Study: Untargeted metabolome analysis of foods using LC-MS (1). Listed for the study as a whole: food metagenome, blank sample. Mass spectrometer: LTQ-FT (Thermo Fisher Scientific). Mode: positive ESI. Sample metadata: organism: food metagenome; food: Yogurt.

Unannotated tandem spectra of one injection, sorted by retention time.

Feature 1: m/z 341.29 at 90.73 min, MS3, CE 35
105.1469, 4.1
107.1357, 8.1
108.0509, 5.5
125.1181, 12.6
134.8919, 7.3
149.1181, 16.0
168.9012, 4.7
173.0929, 6.0
177.4416, 6.4
219.1915, 5.1
230.7603, 15.5
233.1387, 26.0
247.3737, 17.9
251.3452, 20.2
295.3328, 21.3
311.4814, 9.3
313.1776, 5.1
323.2928, 100.0

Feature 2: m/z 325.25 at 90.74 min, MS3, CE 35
116.9977, 6.6
131.0434, 5.6
157.0264, 5.1
170.1965, 5.8
183.0052, 4.1
185.1042, 5.5
247.1989, 14.5
249.3414, 9.5
297.2976, 4.5
307.1823, 100.0

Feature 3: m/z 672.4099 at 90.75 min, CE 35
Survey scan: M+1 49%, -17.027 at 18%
551.4446, 9.2
655.2089, 100.0

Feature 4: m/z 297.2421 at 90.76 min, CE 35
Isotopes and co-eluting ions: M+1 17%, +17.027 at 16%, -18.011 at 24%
196.9775, 5.2
221.2150, 5.3
237.2166, 4.2
239.1652, 15.9
279.2277, 100.0

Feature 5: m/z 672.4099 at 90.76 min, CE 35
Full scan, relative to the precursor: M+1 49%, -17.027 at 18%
551.0916, 9.1
552.3129, 13.1
655.1731, 46.1
656.3865, 100.0

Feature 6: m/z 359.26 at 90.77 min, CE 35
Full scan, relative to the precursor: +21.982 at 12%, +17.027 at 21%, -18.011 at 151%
251.1953, 27.5
265.2582, 7.0
341.3295, 100.0

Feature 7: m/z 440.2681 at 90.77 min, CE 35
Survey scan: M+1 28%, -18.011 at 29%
169.1597, 9.3
196.8901, 12.2
229.1336, 15.7
240.9141, 6.4
249.2819, 15.0
297.3325, 12.8
339.6591, 39.9
344.2963, 8.9
348.9076, 13.0
352.8642, 19.4
357.1540, 9.8
365.6816, 19.1
366.8376, 8.7
386.8369, 8.2
393.2020, 7.7
399.0992, 12.0
404.4893, 8.9
421.7828, 100.0

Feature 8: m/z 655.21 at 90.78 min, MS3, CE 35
225.0530, 10.3
235.1939, 6.4
269.2524, 13.6
271.2959, 5.5
313.2443, 4.4
357.3359, 4.5
373.2206, 25.4
416.9238, 9.2
447.2062, 4.9
463.1900, 10.2
504.9819, 8.9
507.5122, 4.4
551.3299, 100.0
567.5033, 6.5
611.3336, 9.2
637.0427, 4.7

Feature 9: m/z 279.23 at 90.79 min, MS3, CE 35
108.9296, 12.0
122.8918, 12.2
131.2385, 12.6
155.0229, 14.9
160.8954, 16.8
162.9438, 14.8
165.0500, 17.4
167.0068, 17.6
168.9337, 15.6
183.1107, 17.0
203.2955, 20.4
205.1936, 12.0
219.1530, 12.6
221.3600, 69.1
235.1743, 27.2
237.2883, 37.0
243.1614, 82.2
261.3682, 100.0

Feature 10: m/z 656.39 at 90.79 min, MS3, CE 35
206.9515, 9.4
256.2537, 12.1
269.0416, 9.0
277.3514, 24.6
346.4357, 9.7
358.9041, 16.6
372.2997, 8.4
374.3293, 23.3
446.1876, 17.7
447.1575, 9.3
448.2087, 10.3
464.3212, 17.3
507.3603, 18.7
508.2627, 10.2
550.1760, 7.6
551.6854, 100.0
552.4044, 57.4
612.2204, 8.8

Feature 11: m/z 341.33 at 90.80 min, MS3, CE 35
121.0135, 90.3
135.2604, 56.9
159.1437, 76.5
165.1188, 26.1
173.2246, 64.1
177.3252, 23.7
187.0040, 49.2
200.9972, 41.6
205.1736, 31.5
231.2754, 28.5
233.2300, 100.0
247.2265, 55.9
251.3189, 89.5
255.3022, 17.8
269.2744, 25.3
273.3962, 18.6
299.0376, 34.0
323.2759, 72.8

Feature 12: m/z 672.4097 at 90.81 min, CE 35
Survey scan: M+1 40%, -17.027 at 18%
373.3169, 4.2
551.2930, 16.8
655.2487, 100.0

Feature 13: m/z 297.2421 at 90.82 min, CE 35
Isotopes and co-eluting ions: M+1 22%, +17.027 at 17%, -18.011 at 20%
221.2548, 5.4
239.1945, 14.9
261.3053, 5.2
279.1731, 100.0

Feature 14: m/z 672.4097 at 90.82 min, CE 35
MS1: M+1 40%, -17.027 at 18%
479.1194, 5.5
551.3344, 10.5
552.2415, 11.0
567.5004, 5.3
655.2911, 20.6
656.2879, 100.0

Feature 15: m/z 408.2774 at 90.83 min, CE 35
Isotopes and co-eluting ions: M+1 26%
139.0471, 14.9
142.8405, 45.9
153.0669, 33.7
158.9272, 40.1
161.1980, 13.8
163.1880, 85.0
191.2017, 50.9
214.9813, 22.2
222.9797, 10.3
234.0887, 17.7
278.2629, 38.1
355.0475, 24.4
357.0995, 32.3
359.2909, 72.1
377.1377, 10.8
378.3386, 36.5
390.1389, 100.0
390.9196, 36.9

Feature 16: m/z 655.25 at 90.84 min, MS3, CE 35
225.0930, 7.0
294.9513, 6.6
311.1254, 5.0
323.2750, 7.6
373.1437, 32.6
383.3309, 7.4
401.2448, 5.7
427.0713, 4.1
445.0336, 5.0
447.2800, 12.3
463.2558, 17.8
479.3149, 5.9
507.5280, 6.5
549.5706, 5.9
551.4189, 100.0
567.1523, 5.9
611.2809, 12.6

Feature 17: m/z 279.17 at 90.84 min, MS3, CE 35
95.0818, 12.8
109.0237, 7.7
121.0267, 10.2
135.1654, 14.4
149.1438, 12.7
153.3356, 7.0
155.1845, 7.1
165.0967, 11.9
169.1203, 18.4
173.2946, 13.4
182.8758, 15.7
197.2012, 8.1
203.2346, 26.2
221.1355, 100.0
236.7365, 14.8
237.4398, 52.9
243.2725, 46.9
261.3014, 95.0

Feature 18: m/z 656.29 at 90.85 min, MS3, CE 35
209.0642, 6.3
265.2565, 13.3
311.0391, 6.9
321.4581, 5.1
328.9481, 12.2
340.1988, 18.7
358.9326, 5.0
360.1486, 11.8
373.5054, 6.1
374.4952, 12.8
400.3948, 8.2
429.2756, 6.0
448.1438, 11.7
463.1649, 23.3
551.2730, 37.0
552.3059, 100.0
568.6572, 7.4
637.8925, 24.8

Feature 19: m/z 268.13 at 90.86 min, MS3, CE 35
212.0759, 100.0
252.1224, 8.0

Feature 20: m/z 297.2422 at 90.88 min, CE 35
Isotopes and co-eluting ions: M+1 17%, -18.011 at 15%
197.0497, 4.4
221.2215, 4.1
237.2814, 4.5
239.1970, 15.0
279.2908, 100.0

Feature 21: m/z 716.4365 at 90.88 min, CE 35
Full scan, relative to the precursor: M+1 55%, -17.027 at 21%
373.0139, 6.0
463.3423, 4.0
595.2100, 16.3
698.5561, 8.9
699.3624, 100.0

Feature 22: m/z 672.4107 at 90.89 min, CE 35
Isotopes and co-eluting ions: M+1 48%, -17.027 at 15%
417.3749, 5.9
552.1754, 15.6
655.3679, 24.5
656.3409, 100.0

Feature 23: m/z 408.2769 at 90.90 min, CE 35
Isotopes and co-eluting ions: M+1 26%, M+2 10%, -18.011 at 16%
162.8827, 13.8
176.9570, 7.2
196.8879, 6.7
224.9781, 23.9
230.7452, 17.4
245.2185, 20.2
247.1884, 10.6
249.2522, 10.9
265.2214, 8.0
325.3120, 5.5
341.2989, 43.2
343.3879, 10.3
359.1150, 53.4
372.7816, 43.8
377.2400, 8.7
390.1521, 100.0
390.8769, 20.9
399.8087, 17.1

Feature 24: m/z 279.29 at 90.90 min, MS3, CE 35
80.9662, 15.2
96.9502, 9.4
131.0597, 11.3
137.2296, 19.1
147.2314, 19.6
159.3674, 9.4
162.9152, 12.1
169.1603, 9.1
177.0632, 27.3
183.1142, 27.9
195.3703, 17.2
221.1280, 53.1
223.2319, 16.1
237.1282, 46.6
243.1856, 71.7
249.1462, 13.7
261.2344, 100.0
267.5815, 12.4

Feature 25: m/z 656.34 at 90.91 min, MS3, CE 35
225.9453, 17.2
312.2697, 43.8
313.2640, 15.1
314.0591, 12.5
315.0175, 11.4
340.7203, 11.3
373.3981, 21.6
444.2705, 17.8
551.8295, 100.0
552.4628, 33.6
568.1613, 42.2
582.6428, 25.2
610.4144, 53.8
611.5903, 11.6
637.7031, 23.3

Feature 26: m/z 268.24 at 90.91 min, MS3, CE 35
212.0315, 100.0
252.1985, 10.8

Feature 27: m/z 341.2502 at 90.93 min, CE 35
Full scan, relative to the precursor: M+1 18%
247.1631, 4.5
323.2809, 100.0

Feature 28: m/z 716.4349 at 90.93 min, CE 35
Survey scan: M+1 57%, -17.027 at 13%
595.2685, 14.7
699.2903, 100.0

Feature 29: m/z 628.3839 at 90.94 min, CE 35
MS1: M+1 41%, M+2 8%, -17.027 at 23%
507.2482, 13.2
508.2497, 8.7
611.2585, 91.0
612.3329, 100.0

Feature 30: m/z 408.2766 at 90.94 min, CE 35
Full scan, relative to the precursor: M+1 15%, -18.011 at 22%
123.1606, 15.1
142.9526, 9.2
176.9717, 7.8
197.0248, 17.3
209.1998, 7.9
226.0954, 5.7
241.1261, 5.9
247.1775, 8.6
252.9327, 5.6
305.1761, 19.0
313.8861, 9.6
319.0165, 18.2
329.1035, 11.1
343.4235, 12.0
358.9090, 44.6
372.8584, 20.7
390.0321, 100.0
390.8153, 15.1

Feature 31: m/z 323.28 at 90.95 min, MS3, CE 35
146.9855, 7.3
150.9133, 6.7
155.1294, 8.8
157.0887, 8.7
169.1064, 56.9
170.9887, 11.5
182.9550, 100.0
197.0889, 12.8
199.1188, 6.7
208.9372, 7.5
211.0840, 9.1
245.2209, 23.1
247.2007, 25.8
265.3973, 10.4
277.1377, 11.5
287.2052, 10.4
295.1952, 51.9
305.2497, 92.1

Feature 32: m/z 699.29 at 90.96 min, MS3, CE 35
225.1488, 44.9
299.0255, 9.1
311.3311, 29.0
313.0387, 16.5
339.5115, 14.9
353.1761, 16.4
357.1084, 13.6
357.8841, 32.4
373.2833, 100.0
401.4243, 13.2
463.2947, 64.9
507.4254, 32.5
522.0580, 56.6
550.8527, 9.1
595.3178, 89.2
611.5045, 9.7
655.1693, 32.5
680.7593, 9.4

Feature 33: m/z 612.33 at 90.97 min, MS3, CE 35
226.3738, 8.4
252.4092, 6.8
312.5577, 6.4
313.3337, 6.3
329.3113, 5.3
373.3413, 12.3
403.3804, 10.2
463.2297, 10.7
507.2723, 100.0
508.3114, 81.8
567.1147, 11.0

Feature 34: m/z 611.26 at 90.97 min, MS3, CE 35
257.3975, 35.6
312.7321, 46.2
313.3846, 14.1
315.1785, 9.8
373.0001, 22.7
417.0588, 30.2
445.4026, 22.4
463.4827, 4.1
489.3487, 14.1
507.3102, 100.0
523.3442, 14.1

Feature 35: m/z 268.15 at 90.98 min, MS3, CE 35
212.1431, 100.0
251.9941, 7.2

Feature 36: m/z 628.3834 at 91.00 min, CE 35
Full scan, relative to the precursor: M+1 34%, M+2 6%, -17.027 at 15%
507.2658, 16.1
611.2760, 100.0

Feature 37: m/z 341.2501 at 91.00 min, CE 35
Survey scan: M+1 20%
323.3337, 100.0

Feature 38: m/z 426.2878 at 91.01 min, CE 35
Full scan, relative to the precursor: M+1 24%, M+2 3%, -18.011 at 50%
183.0257, 14.8
281.2871, 18.6
285.0719, 11.1
315.2365, 8.4
324.9718, 8.7
325.8994, 7.9
332.1211, 27.3
345.0227, 9.3
355.7953, 13.2
363.4247, 10.4
367.1294, 10.3
380.3204, 35.8
384.9674, 43.1
391.4213, 26.1
398.0329, 7.8
408.0816, 100.0
409.1552, 18.2
417.0099, 27.4

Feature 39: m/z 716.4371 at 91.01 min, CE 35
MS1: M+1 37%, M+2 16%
595.2134, 24.5
655.4813, 6.8
698.8282, 34.8
699.4863, 100.0

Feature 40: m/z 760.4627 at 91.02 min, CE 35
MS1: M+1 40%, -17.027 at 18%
312.8943, 7.3
373.2343, 11.8
639.3260, 7.1
742.0987, 6.5
743.2844, 100.0

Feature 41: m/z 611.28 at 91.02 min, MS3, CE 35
220.9035, 4.8
313.0658, 13.9
373.2283, 7.6
401.0573, 4.2
403.2634, 6.4
463.3057, 8.8
507.1815, 100.0
523.2589, 4.6
567.4604, 4.5
593.1647, 6.4

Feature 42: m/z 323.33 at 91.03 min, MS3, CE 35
129.2081, 6.0
146.9752, 9.7
165.0774, 4.7
169.0123, 50.4
182.9347, 34.9
197.1241, 15.1
205.2310, 6.1
207.2262, 5.7
211.1540, 6.3
217.3329, 6.5
245.3871, 13.8
247.2399, 23.8
265.2872, 8.9
281.2122, 9.8
287.5191, 5.7
295.2590, 20.4
303.2935, 4.0
305.3024, 100.0

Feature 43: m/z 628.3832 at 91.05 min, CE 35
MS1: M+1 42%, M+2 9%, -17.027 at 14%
417.0957, 4.1
507.1760, 13.6
611.2149, 100.0

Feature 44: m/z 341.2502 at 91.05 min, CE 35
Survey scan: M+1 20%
187.1303, 5.8
323.3568, 100.0

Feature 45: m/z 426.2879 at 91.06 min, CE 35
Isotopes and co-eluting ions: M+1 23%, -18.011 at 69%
179.0641, 9.5
197.0742, 7.9
227.9661, 8.0
281.0705, 10.7
296.2488, 8.8
315.2559, 12.5
347.1479, 37.9
359.3943, 7.0
360.8021, 7.0
366.1584, 11.6
372.4220, 13.0
377.1449, 8.3
380.0393, 27.7
381.9509, 19.6
390.9183, 13.8
395.4619, 15.1
408.2513, 100.0
409.3368, 9.3

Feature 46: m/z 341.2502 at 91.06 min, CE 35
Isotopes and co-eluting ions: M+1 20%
249.2522, 7.2
301.2826, 4.3
307.2659, 8.6
324.1823, 5.5
325.3158, 100.0

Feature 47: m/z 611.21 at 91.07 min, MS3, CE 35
251.2170, 5.6
271.2385, 4.8
313.2091, 5.9
373.2942, 6.1
401.0026, 5.6
463.0452, 6.1
489.1348, 6.1
507.1597, 100.0

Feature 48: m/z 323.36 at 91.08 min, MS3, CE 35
146.9882, 10.0
151.1354, 17.2
157.0627, 7.3
169.1110, 49.6
183.0386, 56.8
197.0647, 22.0
205.1237, 8.7
206.8824, 6.3
211.1241, 6.1
227.0434, 11.6
245.2572, 22.6
247.3534, 24.4
279.3055, 6.1
283.3948, 10.1
287.3019, 22.4
291.2976, 7.4
295.2438, 7.3
305.3341, 100.0

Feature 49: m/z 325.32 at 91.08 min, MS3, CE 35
121.1021, 6.2
169.9185, 6.6
227.0205, 6.3
247.2028, 21.3
249.2103, 10.4
297.2846, 13.9
307.2906, 100.0

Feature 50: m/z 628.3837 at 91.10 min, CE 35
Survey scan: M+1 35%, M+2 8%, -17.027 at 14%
417.1181, 5.7
507.3421, 23.6
610.6017, 6.4
611.2382, 100.0

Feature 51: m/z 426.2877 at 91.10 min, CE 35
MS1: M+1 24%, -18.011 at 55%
158.9796, 9.8
225.2647, 11.1
239.0103, 14.0
281.1859, 26.9
294.3286, 8.7
328.2582, 45.3
339.3112, 10.5
342.1883, 8.7
347.4297, 23.3
377.3356, 9.0
381.1573, 12.5
385.3607, 11.9
390.1412, 18.8
391.2253, 30.2
395.0440, 11.8
407.9866, 100.0
408.8631, 12.1
409.4763, 11.8

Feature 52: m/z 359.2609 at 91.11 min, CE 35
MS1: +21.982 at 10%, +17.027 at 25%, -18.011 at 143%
251.1675, 41.2
323.1904, 7.9
341.3013, 100.0

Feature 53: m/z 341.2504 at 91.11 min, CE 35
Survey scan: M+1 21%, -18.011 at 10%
301.2154, 5.0
307.0919, 5.6
325.2373, 100.0

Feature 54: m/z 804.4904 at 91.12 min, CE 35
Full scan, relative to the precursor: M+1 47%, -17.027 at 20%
367.2810, 5.3
373.3760, 9.9
478.7202, 5.1
547.5464, 4.0
567.4023, 4.2
683.4169, 21.5
699.1501, 5.5
743.4883, 4.2
786.1743, 8.9
787.2888, 100.0

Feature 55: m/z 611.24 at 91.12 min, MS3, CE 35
176.9747, 4.7
225.2122, 6.8
269.2886, 4.4
312.9818, 9.0
373.3729, 17.2
403.0457, 5.1
419.2269, 4.3
507.2258, 100.0

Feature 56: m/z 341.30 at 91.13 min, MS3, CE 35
121.0226, 14.8
145.0679, 21.7
148.7494, 6.7
151.0564, 8.4
158.9497, 82.9
172.9979, 34.1
187.1637, 27.8
191.1013, 11.1
215.2463, 13.9
221.2427, 6.4
233.1830, 75.6
245.3139, 6.2
247.3169, 30.0
251.3235, 100.0
283.4693, 5.7
285.2604, 9.3
307.4187, 19.2
323.2502, 56.9

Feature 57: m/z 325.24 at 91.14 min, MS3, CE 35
131.1330, 4.6
158.9971, 4.5
170.8388, 14.8
209.1954, 5.2
247.3344, 13.4
249.1063, 6.1
257.1068, 4.7
271.4193, 5.8
283.3854, 5.1
297.2169, 9.5
307.2307, 100.0
309.2029, 5.2

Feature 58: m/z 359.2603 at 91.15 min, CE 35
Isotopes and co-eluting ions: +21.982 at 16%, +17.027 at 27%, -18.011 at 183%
233.1262, 4.7
247.2880, 4.4
251.2450, 31.0
265.2767, 13.0
315.2733, 4.4
341.2605, 100.0

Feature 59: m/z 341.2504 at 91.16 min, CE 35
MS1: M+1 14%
249.2458, 8.0
301.1051, 4.4
325.3453, 100.0

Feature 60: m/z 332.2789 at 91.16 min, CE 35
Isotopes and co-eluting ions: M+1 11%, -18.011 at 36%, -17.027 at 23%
141.0653, 20.6
154.9613, 12.5
181.0885, 27.4
213.1973, 5.0
221.1498, 6.6
223.0533, 4.5
238.9784, 16.7
241.0294, 18.8
245.8802, 27.8
261.2297, 26.4
272.2554, 14.1
281.1813, 46.6
296.7767, 54.6
314.2434, 100.0
